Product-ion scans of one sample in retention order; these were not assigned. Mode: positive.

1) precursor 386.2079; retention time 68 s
<peaks>
* 57.0718 [4]
* 88.1099 [5]
* 119.0866 [4]
* 121.0659 [2]
* 133.0655 [3]
* 157.1051 [3]
* 158.1115 [3]
* 159.0816 [12]
* 159.1167 [2]
* 173.0986 [2]
* 173.1304 [7]
* 183.1190 [3]
* 187.1131 [5]
* 187.1476 [2]
* 201.1256 [8]
* 215.1432 [34]
* 219.1386 [15]
* 257.0676 [5]
* 313.1209 [100]
* 319.2350 [3]
* 333.2516 [2]
* 351.2573 [3]
* 351.2827 [4]
* 369.1190 [3]
* 369.1865 [45]
* 369.2694 [4]
* 386.2126 [70]
</peaks>

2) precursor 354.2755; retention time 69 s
<peaks>
* 59.0509 [3]
* 59.0658 [3]
* 69.0711 [2]
* 88.1123 [81]
* 89.0584 [3]
* 103.0741 [3]
* 105.0680 [2]
* 125.0936 [2]
* 133.0591 [2]
* 151.0941 [3]
* 159.1312 [2]
* 179.1149 [2]
* 187.1172 [5]
* 195.1177 [4]
* 196.1209 [3]
* 209.1441 [2]
* 253.1452 [5]
* 277.1796 [3]
* 277.2160 [4]
* 294.0794 [4]
* 319.2303 [2]
* 337.1758 [12]
* 337.2317 [10]
* 337.2805 [32]
* 337.3010 [2]
* 354.2805 [100]
</peaks>

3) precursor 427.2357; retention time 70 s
<peaks>
* 59.0639 [18]
* 88.1103 [1]
* 88.1179 [1]
* 105.0285 [1]
* 121.0586 [1]
* 133.0615 [1]
* 133.0787 [2]
* 329.1410 [1]
* 344.9895 [4]
* 367.1497 [1]
* 385.1911 [3]
* 427.2369 [100]
</peaks>

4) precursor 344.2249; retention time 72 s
<peaks>
* 88.1131 [3]
* 98.9851 [10]
* 119.0823 [3]
* 152.0624 [3]
* 174.9907 [9]
* 198.9731 [3]
* 215.0271 [6]
* 225.1464 [3]
* 228.0926 [3]
* 229.0963 [5]
* 250.9953 [10]
* 251.0493 [3]
* 253.2164 [2]
* 255.2219 [13]
* 277.2142 [3]
* 295.2311 [6]
* 303.1443 [8]
* 309.2841 [11]
* 327.0121 [18]
* 327.0788 [100]
* 327.1991 [10]
* 327.2351 [5]
* 327.2699 [3]
* 327.2926 [3]
</peaks>

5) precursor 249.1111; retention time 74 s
<peaks>
* 53.0378 [3]
* 69.0352 [4]
* 71.0863 [3]
* 79.0578 [8]
* 99.0465 [3]
* 105.0702 [10]
* 133.0653 [100]
* 151.0728 [7]
* 157.1013 [3]
* 166.1342 [10]
* 203.0459 [15]
* 231.0886 [8]
* 249.1112 [56]
</peaks>

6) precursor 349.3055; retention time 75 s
<peaks>
* 59.0626 [49]
* 71.0584 [4]
* 71.0676 [1]
* 88.1117 [2]
* 98.9831 [1]
* 103.0858 [2]
* 137.0596 [2]
* 138.0948 [2]
* 249.1541 [3]
* 265.1693 [5]
* 279.0973 [2]
* 286.8921 [2]
* 288.9914 [3]
* 296.9122 [4]
* 314.9468 [7]
* 332.1738 [3]
* 332.2793 [3]
* 349.3054 [100]
</peaks>

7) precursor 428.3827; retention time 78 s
<peaks>
* 59.0625 [22]
* 88.1133 [9]
* 102.1312 [1]
* 119.0824 [1]
* 120.0941 [1]
* 133.0613 [7]
* 249.1133 [10]
* 263.1245 [4]
* 356.3302 [2]
* 369.1205 [2]
* 383.2703 [1]
* 383.3380 [4]
* 384.1661 [1]
* 392.3195 [1]
* 411.1927 [14]
* 411.2427 [3]
* 411.3004 [6]
* 411.3372 [3]
* 428.3845 [100]
</peaks>

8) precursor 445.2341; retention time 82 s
<peaks>
* 57.0710 [13]
* 59.0622 [100]
* 70.0661 [7]
* 133.0879 [37]
* 157.1180 [11]
* 220.9746 [13]
* 231.0788 [26]
* 314.3285 [8]
* 316.1766 [38]
* 341.0232 [16]
* 385.1735 [25]
* 409.2957 [26]
* 409.3257 [34]
* 427.2639 [9]
* 427.3521 [79]
* 428.1936 [79]
* 428.3280 [44]
</peaks>

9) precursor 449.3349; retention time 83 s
<peaks>
* 59.0646 [32]
* 93.0682 [3]
* 280.1180 [7]
* 291.1729 [9]
* 298.1334 [5]
* 376.1272 [11]
* 389.1630 [14]
* 389.1714 [5]
* 404.2292 [13]
* 431.3391 [6]
* 432.1732 [6]
* 432.1866 [19]
* 449.3335 [100]
</peaks>

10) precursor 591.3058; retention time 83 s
<peaks>
* 59.0625 [4]
* 89.0605 [3]
* 133.0839 [7]
* 134.0892 [3]
* 165.0919 [2]
* 177.1142 [7]
* 221.1320 [2]
* 222.1490 [2]
* 248.2043 [4]
* 255.1594 [2]
* 283.1653 [2]
* 291.2287 [9]
* 292.2316 [6]
* 313.1602 [2]
* 313.2202 [2]
* 313.2292 [2]
* 318.2493 [2]
* 335.2603 [2]
* 336.2524 [3]
* 360.2099 [2]
* 404.2481 [3]
* 447.2794 [2]
* 448.2681 [9]
* 486.3453 [2]
* 509.2248 [2]
* 531.1335 [2]
* 573.4089 [2]
* 574.4061 [69]
* 589.5631 [2]
* 591.3123 [100]
</peaks>

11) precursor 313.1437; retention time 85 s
<peaks>
* 65.0424 [4]
* 91.0533 [80]
* 95.0882 [2]
* 117.0701 [4]
* 121.0260 [2]
* 149.0237 [100]
* 193.1007 [3]
* 205.0841 [32]
* 239.0681 [4]
* 295.2017 [6]
* 296.1968 [5]
* 296.2293 [3]
* 313.1456 [50]
</peaks>

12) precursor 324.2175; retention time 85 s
<peaks>
* 121.0301 [1]
* 149.0228 [62]
* 187.1468 [3]
* 205.0892 [23]
* 223.1032 [5]
* 254.1438 [2]
* 255.1517 [2]
* 264.1830 [2]
* 279.0943 [10]
* 279.1598 [49]
* 289.2183 [3]
* 289.2591 [3]
* 307.2240 [5]
* 307.2620 [1]
* 307.2744 [2]
* 324.2194 [100]
</peaks>

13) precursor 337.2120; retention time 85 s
<peaks>
* 59.0629 [100]
* 279.0945 [9]
* 319.2183 [3]
* 319.2561 [2]
* 337.2142 [73]
</peaks>

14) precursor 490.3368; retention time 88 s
<peaks>
* 59.0642 [2]
* 88.0750 [3]
* 88.1125 [52]
* 100.1093 [3]
* 105.0689 [7]
* 106.0749 [5]
* 119.0489 [3]
* 119.0830 [1]
* 120.0905 [3]
* 173.1384 [1]
* 212.1600 [2]
* 215.1121 [2]
* 247.0976 [2]
* 249.1129 [2]
* 281.1620 [2]
* 293.1137 [2]
* 301.2243 [2]
* 349.2739 [14]
* 358.3003 [5]
* 369.1889 [2]
* 370.1827 [4]
* 384.1618 [2]
* 407.1996 [2]
* 430.1776 [5]
* 431.1773 [14]
* 437.3250 [3]
* 445.3655 [1]
* 446.1993 [2]
* 449.1581 [1]
* 449.1961 [3]
* 455.2681 [3]
* 455.3314 [3]
* 455.3553 [4]
* 455.3795 [1]
* 473.2981 [6]
* 490.3313 [100]
</peaks>

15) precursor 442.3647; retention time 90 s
<peaks>
* 59.0632 [15]
* 88.1147 [11]
* 119.0884 [5]
* 145.0958 [3]
* 163.1040 [4]
* 169.0291 [4]
* 177.0883 [1]
* 182.9845 [4]
* 193.1600 [1]
* 207.1013 [4]
* 281.1827 [3]
* 316.1847 [1]
* 383.2264 [6]
* 397.1979 [14]
* 407.2476 [2]
* 407.2670 [2]
* 425.3075 [5]
* 425.3482 [5]
* 442.3622 [100]
</peaks>

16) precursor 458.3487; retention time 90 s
<peaks>
* 89.0585 [3]
* 121.0634 [4]
* 133.0843 [6]
* 165.0909 [5]
* 177.1133 [2]
* 209.1160 [3]
* 247.2042 [6]
* 271.1552 [2]
* 291.2317 [6]
* 315.1794 [37]
* 335.2578 [2]
* 441.3196 [75]
* 458.3461 [100]
</peaks>

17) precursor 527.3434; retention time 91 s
<peaks>
* 122.0704 [22]
* 126.0391 [2]
* 163.1104 [1]
* 235.0993 [1]
* 386.2838 [1]
* 406.2772 [20]
* 409.1748 [1]
* 426.1575 [1]
* 426.1826 [1]
* 452.2995 [1]
* 467.1476 [1]
* 467.2235 [1]
* 527.3380 [100]
</peaks>

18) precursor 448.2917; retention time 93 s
<peaks>
* 59.0607 [5]
* 88.1173 [2]
* 109.0991 [2]
* 129.0161 [3]
* 133.0855 [8]
* 146.0229 [2]
* 170.1241 [3]
* 213.0744 [3]
* 259.1522 [4]
* 265.1698 [3]
* 267.1612 [9]
* 268.1646 [15]
* 285.2433 [4]
* 327.2922 [6]
* 328.1823 [3]
* 328.1965 [12]
* 328.2147 [3]
* 329.1610 [15]
* 340.2023 [15]
* 348.7218 [20]
* 367.3349 [1]
* 388.2227 [6]
* 389.2603 [14]
* 389.2766 [8]
* 395.2896 [3]
* 403.2216 [7]
* 403.2450 [17]
* 413.2931 [22]
* 413.3756 [3]
* 431.3062 [3]
* 439.8226 [7]
* 448.2943 [100]
</peaks>

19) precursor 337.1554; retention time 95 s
<peaks>
* 59.0625 [100]
* 279.0969 [6]
* 319.2791 [2]
* 320.2887 [2]
* 337.1584 [64]
</peaks>

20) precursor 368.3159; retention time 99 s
<peaks>
* 59.0631 [3]
* 81.0712 [6]
* 88.1145 [34]
* 89.1178 [14]
* 107.0769 [3]
* 109.1032 [6]
* 121.0981 [3]
* 141.1295 [8]
* 166.1606 [4]
* 175.1437 [7]
* 177.1612 [5]
* 193.1503 [11]
* 207.1747 [4]
* 208.1693 [4]
* 211.1582 [3]
* 212.1644 [6]
* 220.1470 [3]
* 225.1169 [6]
* 226.1852 [5]
* 228.1958 [14]
* 237.1461 [17]
* 238.1501 [7]
* 256.1606 [8]
* 267.1623 [3]
* 279.1589 [7]
* 285.1344 [5]
* 287.2607 [7]
* 297.2643 [3]
* 308.1622 [16]
* 315.2552 [5]
* 315.2732 [8]
* 333.2800 [84]
* 350.3049 [33]
* 351.2415 [7]
* 351.2914 [7]
* 368.3125 [100]
</peaks>

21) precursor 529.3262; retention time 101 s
<peaks>
* 59.0634 [100]
* 122.0745 [16]
* 284.2917 [42]
* 340.2789 [9]
* 367.1806 [28]
* 388.2815 [29]
* 408.2873 [60]
* 428.1724 [41]
* 470.2766 [32]
* 470.2911 [37]
* 470.3179 [53]
* 473.1382 [80]
</peaks>

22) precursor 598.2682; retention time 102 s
<peaks>
* 469.1027 [3]
* 469.1303 [3]
* 525.1752 [34]
* 581.2369 [100]
</peaks>

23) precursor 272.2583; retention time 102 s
<peaks>
* 57.0769 [3]
* 59.0647 [4]
* 71.0859 [2]
* 95.0843 [2]
* 121.1049 [3]
* 125.0917 [3]
* 127.1109 [5]
* 135.0729 [1]
* 135.1150 [9]
* 163.1552 [4]
* 170.0858 [2]
* 171.0785 [23]
* 176.1545 [5]
* 187.1340 [3]
* 213.1233 [7]
* 219.2114 [9]
* 237.2223 [18]
* 254.2124 [7]
* 254.2462 [28]
* 254.2777 [2]
* 255.1524 [5]
* 255.1717 [11]
* 255.2058 [6]
* 255.2339 [48]
* 272.2558 [100]
</peaks>

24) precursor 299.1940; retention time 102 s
<peaks>
* 57.0721 [1]
* 59.0606 [1]
* 96.0453 [1]
* 96.9522 [3]
* 130.9396 [12]
* 152.0312 [1]
* 153.0140 [1]
* 156.1016 [2]
* 186.9991 [13]
* 240.1091 [1]
* 243.0601 [10]
* 243.0862 [1]
* 263.2410 [1]
* 264.2633 [1]
* 281.2433 [1]
* 282.1724 [1]
* 282.1830 [1]
* 282.2784 [4]
* 299.1949 [100]
</peaks>

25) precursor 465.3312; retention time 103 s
<peaks>
* 59.0618 [26]
* 102.1228 [1]
* 184.0681 [1]
* 186.9951 [1]
* 220.1206 [2]
* 233.0269 [3]
* 235.1395 [2]
* 235.1537 [2]
* 278.1409 [1]
* 301.1429 [3]
* 315.1530 [3]
* 323.2253 [2]
* 344.0353 [1]
* 367.1801 [2]
* 405.1703 [5]
* 423.2330 [1]
* 423.3013 [2]
* 447.3705 [1]
* 465.3275 [100]
</peaks>

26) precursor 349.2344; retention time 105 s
<peaks>
* 71.0613 [3]
* 88.1089 [1]
* 137.0532 [1]
* 137.0677 [1]
* 149.0179 [2]
* 161.1139 [2]
* 180.0542 [2]
* 197.0726 [1]
* 266.0521 [2]
* 266.1608 [5]
* 286.8953 [1]
* 296.9084 [1]
* 306.1480 [2]
* 307.1774 [1]
* 307.9769 [1]
* 308.1486 [18]
* 314.2567 [4]
* 331.9582 [2]
* 332.1696 [2]
* 332.2950 [3]
* 349.2339 [100]
</peaks>

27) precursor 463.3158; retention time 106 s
<peaks>
* 59.0619 [15]
* 59.0744 [2]
* 73.0472 [1]
* 126.0856 [1]
* 224.0651 [1]
* 251.1652 [1]
* 299.1854 [2]
* 301.1424 [7]
* 342.0165 [3]
* 343.1974 [8]
* 405.2106 [2]
* 428.3186 [3]
* 430.0847 [1]
* 446.1182 [1]
* 463.3126 [100]
</peaks>

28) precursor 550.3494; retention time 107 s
<peaks>
* 119.0858 [28]
* 133.0640 [9]
* 135.0823 [6]
* 175.0592 [3]
* 184.0735 [35]
* 215.1010 [3]
* 235.1463 [5]
* 237.1618 [20]
* 279.1206 [7]
* 297.1308 [8]
* 309.1323 [13]
* 399.2067 [3]
* 413.1889 [7]
* 413.2122 [2]
* 533.2918 [100]
</peaks>

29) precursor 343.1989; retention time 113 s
<peaks>
* 59.0648 [5]
* 68.9970 [3]
* 105.0350 [4]
* 139.0043 [23]
* 157.0110 [19]
* 163.0711 [4]
* 163.0865 [2]
* 179.0910 [3]
* 183.0772 [2]
* 207.0805 [20]
* 213.0718 [5]
* 223.1101 [5]
* 241.9856 [3]
* 242.1734 [2]
* 256.1770 [10]
* 269.1404 [14]
* 285.1636 [4]
* 301.1384 [22]
* 302.1432 [100]
* 325.1539 [14]
* 325.2274 [5]
* 326.2196 [3]
* 326.2744 [7]
</peaks>

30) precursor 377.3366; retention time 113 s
<peaks>
* 58.0643 [2]
* 59.0629 [52]
* 98.9731 [4]
* 149.0255 [4]
* 149.0343 [4]
* 159.1199 [5]
* 196.9136 [6]
* 197.0707 [6]
* 217.0584 [21]
* 223.1408 [6]
* 256.9629 [100]
* 261.0421 [18]
* 261.0612 [7]
* 279.0492 [7]
* 295.1091 [7]
* 316.9820 [11]
* 317.0062 [12]
* 319.1938 [5]
* 359.2658 [4]
</peaks>

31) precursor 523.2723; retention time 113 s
<peaks>
* 59.0621 [17]
* 86.0962 [1]
* 104.1079 [1]
* 124.9929 [1]
* 166.0584 [1]
* 184.0733 [8]
* 185.0748 [4]
* 340.3076 [1]
* 443.3037 [2]
* 463.2941 [1]
* 492.3238 [1]
* 504.3402 [2]
* 505.3335 [2]
* 505.3563 [4]
* 521.5974 [1]
* 523.2690 [100]
</peaks>

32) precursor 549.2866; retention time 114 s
<peaks>
* 59.0614 [18]
* 104.1059 [16]
* 119.0827 [15]
* 120.0866 [11]
* 184.0730 [27]
* 185.0801 [9]
* 264.1325 [12]
* 398.2009 [9]
* 437.1956 [12]
* 489.2377 [22]
* 490.2430 [100]
* 531.3593 [11]
* 532.2560 [10]
* 532.2853 [49]
</peaks>

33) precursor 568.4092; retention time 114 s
<peaks>
* 184.0729 [11]
* 492.3468 [6]
* 510.3552 [100]
* 568.4080 [13]
</peaks>

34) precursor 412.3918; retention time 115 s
<peaks>
* 59.0630 [36]
* 88.1144 [1]
* 100.1238 [3]
* 102.1307 [1]
* 116.1065 [1]
* 293.1753 [2]
* 324.3171 [9]
* 354.3347 [2]
* 354.3460 [7]
* 368.0391 [2]
* 395.2565 [3]
* 412.3913 [100]
</peaks>

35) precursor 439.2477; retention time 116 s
<peaks>
* 59.0631 [4]
* 88.1095 [4]
* 91.0528 [2]
* 95.0490 [4]
* 101.0262 [3]
* 107.0844 [4]
* 119.0863 [3]
* 129.0535 [2]
* 133.0639 [6]
* 135.0800 [10]
* 149.0898 [3]
* 157.0996 [5]
* 159.1138 [1]
* 159.1215 [4]
* 161.0882 [2]
* 161.1265 [4]
* 175.1108 [1]
* 177.1281 [3]
* 199.1236 [5]
* 207.0938 [5]
* 207.1080 [5]
* 217.1255 [2]
* 239.1630 [2]
* 263.1242 [6]
* 305.1786 [7]
* 319.1947 [68]
* 320.1973 [3]
* 320.2208 [3]
* 379.1338 [12]
* 379.2099 [5]
* 379.2492 [2]
* 386.3572 [2]
* 404.3280 [6]
* 421.2892 [3]
* 422.3579 [11]
* 439.2458 [100]
</peaks>

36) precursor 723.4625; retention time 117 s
<peaks>
* 317.3145 [1]
* 445.2433 [2]
* 643.5298 [1]
* 663.4458 [2]
* 665.4446 [2]
* 706.3848 [2]
* 723.4711 [100]
</peaks>

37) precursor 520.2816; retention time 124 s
<peaks>
* 171.1191 [3]
* 175.0123 [3]
* 227.0488 [6]
* 283.1064 [4]
* 313.1189 [21]
* 369.1899 [3]
* 447.1890 [37]
* 503.2583 [100]
* 520.2891 [24]
</peaks>

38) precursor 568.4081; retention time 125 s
<peaks>
* 59.0632 [13]
* 60.0631 [3]
* 86.1001 [3]
* 104.1104 [2]
* 125.0043 [3]
* 184.0728 [60]
* 349.2077 [2]
* 404.2031 [2]
* 446.2065 [3]
* 492.3661 [4]
* 508.2548 [10]
* 510.3573 [100]
* 527.2458 [5]
* 551.4497 [3]
</peaks>

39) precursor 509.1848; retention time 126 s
<peaks>
* 88.1127 [4]
* 89.1174 [3]
* 159.0807 [3]
* 184.0736 [4]
* 223.0551 [7]
* 313.2792 [2]
* 321.0273 [6]
* 324.0486 [3]
* 327.2132 [4]
* 335.1702 [5]
* 367.0334 [2]
* 379.0930 [3]
* 379.1141 [1]
* 380.1137 [5]
* 389.2003 [9]
* 397.0599 [5]
* 436.1828 [2]
* 449.1463 [3]
* 449.2081 [18]
* 449.2404 [2]
* 449.2493 [3]
* 453.1071 [2]
* 453.1288 [2]
* 453.1368 [7]
* 492.2151 [8]
* 492.2453 [5]
* 509.1879 [100]
</peaks>

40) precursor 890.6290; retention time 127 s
<peaks>
* 268.2985 [2]
* 360.3607 [100]
* 400.3186 [2]
* 401.2870 [7]
* 591.5273 [10]
* 603.5115 [2]
* 872.5470 [3]
* 890.6296 [30]
</peaks>

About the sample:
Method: positive mode QTOF lipidomics
Run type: pooled QC
Dataset: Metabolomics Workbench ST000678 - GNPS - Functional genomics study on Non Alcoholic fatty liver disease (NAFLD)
